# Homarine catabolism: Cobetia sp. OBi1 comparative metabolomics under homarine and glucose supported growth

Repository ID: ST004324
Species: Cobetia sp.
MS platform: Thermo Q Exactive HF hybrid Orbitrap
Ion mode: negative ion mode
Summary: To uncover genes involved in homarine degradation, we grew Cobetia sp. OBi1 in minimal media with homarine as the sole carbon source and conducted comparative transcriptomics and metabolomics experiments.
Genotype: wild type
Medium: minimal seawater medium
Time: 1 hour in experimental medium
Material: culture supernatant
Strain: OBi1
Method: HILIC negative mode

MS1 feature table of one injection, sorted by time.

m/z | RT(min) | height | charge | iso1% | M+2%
238.089 | 5.50 | 6.5e4 | - | - | -
91.039 | 5.51 | 8.4e4 | - | - | -
91.021 | 5.53 | 1.2e5 | - | - | -
80.011 | 5.53 | 9.7e4 | - | - | -
194.940 | 5.53 | 6.0e4 | - | - | -
200.997 | 5.53 | 5.2e4 | - | - | -
223.019 | 5.54 | 1.3e5 | - | - | -
299.093 | 5.54 | 8.7e4 | - | - | -
227.572 | 5.54 | 8.6e4 | - | - | -
99.008 | 5.54 | 5.8e4 | - | - | -
411.058 | 5.56 | 2.8e5 | - | - | -
312.173 | 5.56 | 1.4e5 | - | - | -
489.036 | 5.56 | 6.7e4 | - | - | -
114.935 | 5.57 | 1.1e5 | - | - | -
297.154 | 5.59 | 2.4e5 | - | - | -
239.096 | 5.59 | 8.6e4 | - | - | -
355.189 | 5.59 | 7.0e4 | - | - | -
135.035 | 5.60 | 7.2e4 | - | - | -
154.014 | 5.62 | 6.4e4 | - | - | -
183.983 | 5.62 | 6.0e4 | - | - | -
87.019 | 5.62 | 5.4e4 | - | - | -
227.202 | 5.63 | 2.1e5 | - | - | -
61.027 | 5.65 | 6.2e4 | - | - | -
107.037 | 5.65 | 5.9e4 | - | - | -
139.937 | 5.65 | 5.6e4 | - | - | -
140.062 | 5.65 | 5.2e4 | - | - | -
141.001 | 5.66 | 2.0e5 | - | - | -
238.089 | 5.66 | 6.9e4 | - | - | -
214.080 | 5.68 | 3.8e5 | - | - | -
259.074 | 5.68 | 2.3e5 | - | - | -
337.907 | 5.68 | 1.1e5 | - | - | -
239.096 | 5.68 | 9.5e4 | - | - | -
171.102 | 5.68 | 5.8e4 | - | - | -
61.001 | 5.70 | 2.7e5 | - | - | -
90.009 | 5.70 | 2.2e5 | - | - | -
93.008 | 5.70 | 1.2e5 | - | - | -
135.067 | 5.70 | 1.0e5 | - | - | -
174.078 | 5.70 | 8.2e4 | - | - | -
248.582 | 5.70 | 8.0e4 | - | - | -
281.249 | 5.70 | 7.1e4 | - | - | -
211.281 | 5.71 | 8.7e4 | - | - | -
212.132 | 5.71 | 6.9e4 | - | - | -
165.078 | 5.71 | 6.0e4 | - | - | -
145.051 | 5.73 | 4.1e5 | - | - | -
68.013 | 5.73 | 3.6e5 | - | - | -
121.051 | 5.73 | 3.3e5 | - | - | -
163.062 | 5.73 | 3.3e5 | - | - | -
136.051 | 5.73 | 3.2e5 | - | - | -
81.045 | 5.73 | 3.0e5 | - | - | -
133.051 | 5.73 | 3.0e5 | - | - | -
148.051 | 5.73 | 2.6e5 | - | - | -
111.055 | 5.73 | 2.5e5 | - | - | -
110.035 | 5.73 | 2.5e5 | - | - | -
186.078 | 5.73 | 2.5e5 | - | - | -
123.056 | 5.73 | 2.4e5 | - | - | -
147.067 | 5.73 | 2.3e5 | - | - | -
159.067 | 5.73 | 2.1e5 | - | - | -
124.051 | 5.73 | 2.0e5 | - | - | -
138.067 | 5.73 | 2.0e5 | - | - | -
150.067 | 5.73 | 2.0e5 | - | - | -
95.024 | 5.73 | 1.6e5 | - | - | -
162.067 | 5.73 | 1.5e5 | - | - | -
67.029 | 5.73 | 1.5e5 | - | - | -
189.078 | 5.73 | 1.4e5 | - | - | -
172.062 | 5.73 | 1.3e5 | - | - | -
177.078 | 5.73 | 1.3e5 | - | - | -
121.040 | 5.73 | 1.0e5 | - | - | -
200.094 | 5.73 | 9.4e4 | - | - | -
184.063 | 5.73 | 9.1e4 | - | - | -
135.056 | 5.73 | 8.2e4 | - | - | -
188.093 | 5.73 | 8.0e4 | - | - | -
227.058 | 5.73 | 7.0e4 | - | - | -
105.045 | 5.74 | 4.5e5 | - | - | -
130.040 | 5.74 | 3.8e5 | - | - | -
118.040 | 5.74 | 3.4e5 | - | - | -
157.051 | 5.74 | 3.3e5 | - | - | -
131.036 | 5.74 | 3.3e5 | - | - | -
171.067 | 5.74 | 3.1e5 | - | - | -
146.072 | 5.74 | 1.6e5 | - | - | -
64.000 | 5.74 | 1.1e5 | - | - | -
149.060 | 5.74 | 7.6e4 | - | - | -
238.128 | 5.74 | 6.7e4 | - | - | -
116.934 | 5.76 | 6.9e4 | - | - | -
257.240 | 5.76 | 6.5e4 | - | - | -
215.083 | 5.76 | 6.4e4 | - | - | -
283.630 | 5.77 | 6.2e4 | - | - | -
82.960 | 5.77 | 5.9e4 | - | - | -
227.571 | 5.80 | 7.2e4 | - | - | -
199.007 | 5.80 | 6.6e4 | - | - | -
102.055 | 5.82 | 1.5e5 | - | - | -
105.045 | 5.83 | 3.3e5 | - | - | -
121.051 | 5.83 | 3.2e5 | - | - | -
123.056 | 5.83 | 3.0e5 | - | - | -
133.051 | 5.83 | 2.6e5 | - | - | -
171.067 | 5.83 | 2.4e5 | - | - | -
131.036 | 5.83 | 2.3e5 | - | - | -
78.966 | 5.83 | 2.0e5 | - | - | -
173.083 | 5.83 | 1.6e5 | - | - | -
144.056 | 5.83 | 1.4e5 | - | - | -
93.008 | 5.83 | 1.3e5 | - | - | -
